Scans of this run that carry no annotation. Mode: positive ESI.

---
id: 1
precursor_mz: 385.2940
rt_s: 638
mz: [385.294, 383.283, 325.334, 324.326, 296.325, 255.123, 165.166, 121.067, 95.085]
i: [1000, 63, 83, 277, 37, 42, 32, 112, 40]

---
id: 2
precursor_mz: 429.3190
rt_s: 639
mz: [429.319, 427.303, 427.250, 426.291, 99.045]
i: [1000, 126, 37, 35, 21]

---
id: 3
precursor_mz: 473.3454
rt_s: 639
mz: [473.345, 471.368, 471.325, 255.121, 169.086, 147.082, 123.041]
i: [1000, 92, 112, 29, 19, 20, 22]

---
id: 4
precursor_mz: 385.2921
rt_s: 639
mz: [385.294, 383.312, 382.399, 325.335, 324.325, 255.123, 237.109, 209.081, 123.042, 121.064]
i: [1000, 36, 24, 34, 172, 53, 26, 26, 42, 37]

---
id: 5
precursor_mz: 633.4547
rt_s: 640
mz: [633.454, 631.439, 291.193, 283.263, 181.086]
i: [1000, 180, 41, 43, 48]

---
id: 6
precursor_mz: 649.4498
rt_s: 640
mz: [649.448, 647.465, 647.383, 646.497, 377.215]
i: [1000, 305, 50, 63, 44]

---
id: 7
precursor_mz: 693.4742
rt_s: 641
mz: [693.474, 691.494, 691.360, 361.234, 209.077]
i: [1000, 357, 42, 42, 60]

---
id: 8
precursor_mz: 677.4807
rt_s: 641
mz: [677.479, 675.460, 675.393, 361.235, 193.088, 123.041, 109.101]
i: [1000, 194, 62, 54, 55, 70, 67]

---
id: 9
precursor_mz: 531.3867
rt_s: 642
mz: [531.386, 529.406, 529.340]
i: [1000, 61, 21]

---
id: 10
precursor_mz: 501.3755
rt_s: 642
mz: [501.376, 499.359]
i: [1000, 82]

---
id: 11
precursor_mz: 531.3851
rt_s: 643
mz: [531.386, 529.405, 529.320, 529.279, 349.189]
i: [1000, 69, 35, 21, 21]

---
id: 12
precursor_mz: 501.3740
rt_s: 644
mz: [501.375, 499.358]
i: [1000, 76]

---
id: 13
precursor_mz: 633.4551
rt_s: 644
mz: [633.455, 631.441, 630.493, 361.238, 329.161, 123.041]
i: [1000, 163, 43, 58, 39, 40]

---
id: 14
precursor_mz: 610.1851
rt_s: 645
mz: [607.433, 418.993, 400.988, 357.066, 356.072, 355.071, 344.974, 300.063, 299.061, 287.006, 286.009, 285.009, 281.051, 268.000, 266.999, 240.098, 239.096, 225.040, 221.083, 167.056, 149.046, 73.047]
i: [64, 188, 146, 148, 438, 1000, 77, 194, 349, 108, 88, 397, 171, 123, 80, 166, 457, 81, 109, 257, 184, 154]

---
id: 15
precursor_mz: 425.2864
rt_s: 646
mz: [425.288, 121.061]
i: [1000, 75]

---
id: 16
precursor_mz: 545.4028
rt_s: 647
mz: [545.404, 543.513, 543.388, 543.321, 350.174, 251.126, 177.110, 111.081, 95.082]
i: [1000, 34, 117, 42, 29, 30, 45, 31, 29]

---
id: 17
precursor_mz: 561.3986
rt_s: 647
mz: [561.399, 559.413]
i: [1000, 230]

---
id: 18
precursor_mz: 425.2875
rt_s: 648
mz: [425.289, 423.238, 351.184, 181.088, 177.091, 137.098, 121.066]
i: [1000, 40, 54, 48, 43, 45, 43]

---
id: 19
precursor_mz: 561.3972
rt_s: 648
mz: [561.395, 559.414, 559.277, 558.501, 558.447, 195.099, 123.043, 121.059]
i: [1000, 261, 25, 29, 26, 27, 39, 26]

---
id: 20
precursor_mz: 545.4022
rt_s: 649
mz: [545.402, 543.381, 509.426]
i: [1000, 107, 32]

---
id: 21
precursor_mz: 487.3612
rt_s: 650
mz: [487.362, 485.375, 471.325, 437.188, 419.180, 401.167, 197.081, 181.080]
i: [1000, 61, 20, 25, 28, 34, 26, 23]

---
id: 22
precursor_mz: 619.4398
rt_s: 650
mz: [619.439, 617.462, 617.334, 559.025, 558.021, 541.013, 540.006, 477.988, 475.992, 455.990, 415.970, 413.975, 393.972, 352.949, 351.963, 331.956, 329.956, 292.917, 290.926, 289.941, 137.055]
i: [1000, 104, 59, 39, 234, 92, 654, 258, 148, 100, 70, 67, 127, 30, 52, 78, 32, 35, 31, 42, 28]

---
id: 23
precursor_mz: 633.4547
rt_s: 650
mz: [633.456, 631.441]
i: [1000, 208]

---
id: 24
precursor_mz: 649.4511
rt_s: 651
mz: [649.450, 647.473, 647.438, 647.367]
i: [1000, 185, 207, 89]

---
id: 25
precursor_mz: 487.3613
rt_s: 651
mz: [487.360, 485.381, 485.343, 419.181, 305.161]
i: [1000, 64, 52, 75, 17]

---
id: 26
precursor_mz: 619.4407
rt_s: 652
mz: [619.438, 617.443, 559.016, 558.019, 541.009, 540.005, 477.986, 475.992, 457.984, 455.988, 415.969, 413.973, 393.971, 361.236, 353.957, 351.957, 349.964, 331.955, 305.173, 243.940, 133.086, 125.994]
i: [1000, 110, 43, 303, 96, 730, 253, 125, 40, 199, 47, 86, 194, 37, 50, 46, 34, 135, 37, 41, 34, 75]

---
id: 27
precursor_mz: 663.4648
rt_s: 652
mz: [663.462, 661.477, 661.386, 661.344, 607.388, 552.335, 551.328, 495.270, 439.201, 371.251]
i: [1000, 83, 76, 60, 43, 44, 107, 97, 42, 42]

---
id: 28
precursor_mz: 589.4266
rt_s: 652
mz: [589.430, 587.465, 587.412, 573.560, 151.148]
i: [1000, 46, 216, 47, 50]

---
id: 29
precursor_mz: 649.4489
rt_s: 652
mz: [649.452, 647.470, 647.320, 646.497, 255.121]
i: [1000, 380, 42, 51, 43]

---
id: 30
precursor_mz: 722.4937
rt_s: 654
mz: [720.491, 720.371, 719.486, 686.437, 685.436, 665.453, 664.459, 663.455, 610.396, 609.400, 608.394, 607.391, 553.337, 552.334, 551.328, 497.278, 496.269, 495.268, 440.201, 439.205, 361.234]
i: [20, 21, 37, 175, 1000, 95, 340, 575, 22, 49, 365, 810, 49, 341, 943, 36, 237, 810, 39, 171, 20]

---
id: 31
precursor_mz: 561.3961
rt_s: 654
mz: [561.399, 559.417, 237.113, 181.086]
i: [1000, 286, 30, 28]

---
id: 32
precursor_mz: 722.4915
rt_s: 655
mz: [722.499, 719.488, 686.439, 685.437, 665.457, 664.455, 663.456, 609.394, 608.392, 607.392, 553.333, 552.329, 551.330, 497.273, 496.270, 495.266, 440.216, 439.202, 383.145, 363.212, 361.237]
i: [88, 77, 149, 1000, 33, 229, 504, 69, 304, 799, 73, 344, 809, 50, 278, 787, 46, 187, 37, 29, 46]

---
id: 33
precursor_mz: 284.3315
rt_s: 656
mz: [284.331, 69.070]
i: [1000, 54]

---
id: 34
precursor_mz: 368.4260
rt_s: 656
mz: [368.425, 325.329, 324.328, 268.268, 237.109, 183.064, 181.088, 179.074, 165.078, 164.106, 137.061, 133.088, 60.083]
i: [1000, 29, 66, 17, 29, 13, 12, 14, 19, 12, 16, 61, 14]

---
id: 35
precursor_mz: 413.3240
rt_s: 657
mz: [413.323]
i: [1000]

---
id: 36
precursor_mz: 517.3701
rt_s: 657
mz: [517.371, 515.434, 515.385, 515.359]
i: [1000, 34, 125, 115]

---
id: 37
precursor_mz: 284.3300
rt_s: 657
mz: [284.331, 240.234, 83.087]
i: [1000, 50, 57]

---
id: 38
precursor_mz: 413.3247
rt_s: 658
mz: [413.326, 411.241]
i: [1000, 39]

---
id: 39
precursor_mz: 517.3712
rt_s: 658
mz: [517.370, 515.386, 515.362]
i: [1000, 191, 164]

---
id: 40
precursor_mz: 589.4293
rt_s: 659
mz: [589.427, 587.412, 586.411, 531.381, 529.375, 311.159]
i: [1000, 231, 40, 41, 39, 37]

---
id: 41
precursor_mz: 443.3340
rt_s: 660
mz: [443.335, 441.358, 441.321, 441.280, 195.093, 179.071, 123.043]
i: [1000, 34, 29, 24, 20, 22, 27]

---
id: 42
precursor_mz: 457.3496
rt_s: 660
mz: [457.353, 455.337, 209.078, 183.055, 181.087, 123.041]
i: [1000, 72, 39, 35, 42, 30]

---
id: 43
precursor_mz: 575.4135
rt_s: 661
mz: [575.412, 573.445, 573.396, 573.350, 573.281]
i: [1000, 94, 89, 37, 29]

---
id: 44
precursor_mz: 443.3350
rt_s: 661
mz: [443.335, 441.358, 441.317, 253.106, 133.086, 123.038, 121.062]
i: [1000, 22, 26, 23, 19, 25, 19]

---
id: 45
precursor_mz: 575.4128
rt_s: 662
mz: [575.413, 573.407, 573.299, 181.082, 89.060]
i: [1000, 92, 28, 25, 24]

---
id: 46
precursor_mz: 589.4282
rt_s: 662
mz: [589.428, 587.517, 587.414, 586.417, 137.057, 121.063]
i: [1000, 34, 134, 37, 44, 40]

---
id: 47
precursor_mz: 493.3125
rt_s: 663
mz: [493.313, 491.341, 491.303, 490.348, 307.152]
i: [1000, 101, 57, 127, 47]

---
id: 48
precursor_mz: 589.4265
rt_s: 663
mz: [589.426, 587.412, 197.081, 137.056]
i: [1000, 121, 46, 35]

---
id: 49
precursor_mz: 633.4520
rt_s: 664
mz: [633.454, 631.439, 361.231, 225.073]
i: [1000, 142, 46, 43]

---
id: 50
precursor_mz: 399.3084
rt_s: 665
mz: [399.308, 311.293, 283.269, 237.106, 165.088, 147.082, 121.066]
i: [1000, 27, 32, 27, 34, 35, 57]

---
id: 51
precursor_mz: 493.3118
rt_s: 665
mz: [493.314, 491.314, 490.345, 181.083]
i: [1000, 86, 91, 42]

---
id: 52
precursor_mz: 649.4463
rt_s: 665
mz: [649.447, 647.458, 647.330, 69.071]
i: [1000, 246, 70, 41]

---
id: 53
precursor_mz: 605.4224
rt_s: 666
mz: [605.424, 603.443, 603.340, 181.082]
i: [1000, 400, 41, 31]

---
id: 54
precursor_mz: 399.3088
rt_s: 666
mz: [399.309, 296.294, 209.122, 121.063]
i: [1000, 47, 29, 47]

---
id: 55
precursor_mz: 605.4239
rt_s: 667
mz: [605.420, 603.444, 603.349, 602.473, 197.082, 119.089]
i: [1000, 325, 32, 57, 37, 27]

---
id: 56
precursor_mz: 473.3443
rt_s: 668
mz: [473.345, 471.366, 471.329, 471.286, 470.393]
i: [1000, 103, 106, 30, 21]

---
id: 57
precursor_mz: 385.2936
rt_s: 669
mz: [385.295, 383.275, 325.332, 324.327, 163.071]
i: [1000, 42, 52, 164, 45]

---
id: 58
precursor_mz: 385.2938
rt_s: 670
mz: [385.294, 383.303, 324.326, 255.119, 217.109, 123.041, 121.064]
i: [1000, 80, 132, 88, 51, 54, 96]

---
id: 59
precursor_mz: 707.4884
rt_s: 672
mz: [707.488, 705.464, 705.378, 334.283, 333.280, 123.041]
i: [1000, 147, 161, 51, 98, 59]

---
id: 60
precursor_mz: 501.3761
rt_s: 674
mz: [501.375, 499.359, 251.128]
i: [1000, 124, 41]

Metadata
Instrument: maXis
Study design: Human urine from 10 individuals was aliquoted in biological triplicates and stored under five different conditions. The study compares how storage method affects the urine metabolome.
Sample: run type: blank
Project: Urine Storage Study 5.16.22
